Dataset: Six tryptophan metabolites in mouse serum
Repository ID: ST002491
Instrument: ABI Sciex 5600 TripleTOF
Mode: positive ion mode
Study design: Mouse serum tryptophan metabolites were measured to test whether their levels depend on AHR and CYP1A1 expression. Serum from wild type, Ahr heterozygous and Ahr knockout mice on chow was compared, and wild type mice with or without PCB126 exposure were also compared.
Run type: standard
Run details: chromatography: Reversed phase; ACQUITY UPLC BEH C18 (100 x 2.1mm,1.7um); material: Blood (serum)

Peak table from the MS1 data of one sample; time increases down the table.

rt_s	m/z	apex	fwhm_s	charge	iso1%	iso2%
539	138.9730	1.6e2	12	-	-	-
539	167.1063	1.3e2	12	-	-	-
539	257.1004	1.2e2	21	-	-	-
539	153.0555	1.1e2	19	-	-	-
539	283.1520	8.4e1	38	-	-	-
539	247.0946	7.8e1	57	-	-	-
539	174.9575	7.4e1	17	-	-	-
539	183.9624	7.3e1	45	-	-	-
542	279.1817	6.2e1	14	-	-	-
544	331.2098	1.3e3	19	1	20	-
544	190.0863	1.2e3	7	-	-	-
544	369.3505	1.4e2	71	-	-	-
544	234.0968	1.3e2	24	-	-	-
544	213.0764	1.1e2	38	-	-	-
544	235.1314	1.1e2	59	-	-	-
544	398.7651	1.0e2	29	-	-	-
544	277.1398	1.0e2	14	-	-	-
544	103.9556	8.4e1	17	-	-	-
544	274.1699	7.8e1	29	-	-	-
544	267.1204	7.2e1	86	-	-	-
544	476.8430	5.8e1	19	-	-	-
547	309.2273	3.1e2	40	-	-	-
547	385.2223	1.2e2	17	-	-	-
547	415.2292	1.1e2	31	-	-	-
547	207.1356	5.9e1	24	-	-	-
549	184.1152	8.8e2	10	-	-	-
549	329.1946	4.1e2	33	-	-	-
549	217.9565	2.9e2	10	-	-	-
549	143.0882	2.6e2	12	-	-	-
549	417.2096	2.3e2	12	-	-	-
549	275.1628	1.5e2	14	-	-	-
549	351.2397	1.4e2	31	-	-	-
549	116.9734	5.2e1	21	-	-	-
551	311.1471	3.4e2	10	-	-	-
551	447.2928	3.3e2	14	-	-	-
551	197.0785	3.1e2	48	-	-	-
551	223.0928	2.1e2	17	-	-	-
551	483.3557	1.9e2	21	-	-	-
551	445.1207	1.9e2	17	-	-	-
551	141.0704	1.8e2	12	-	-	-
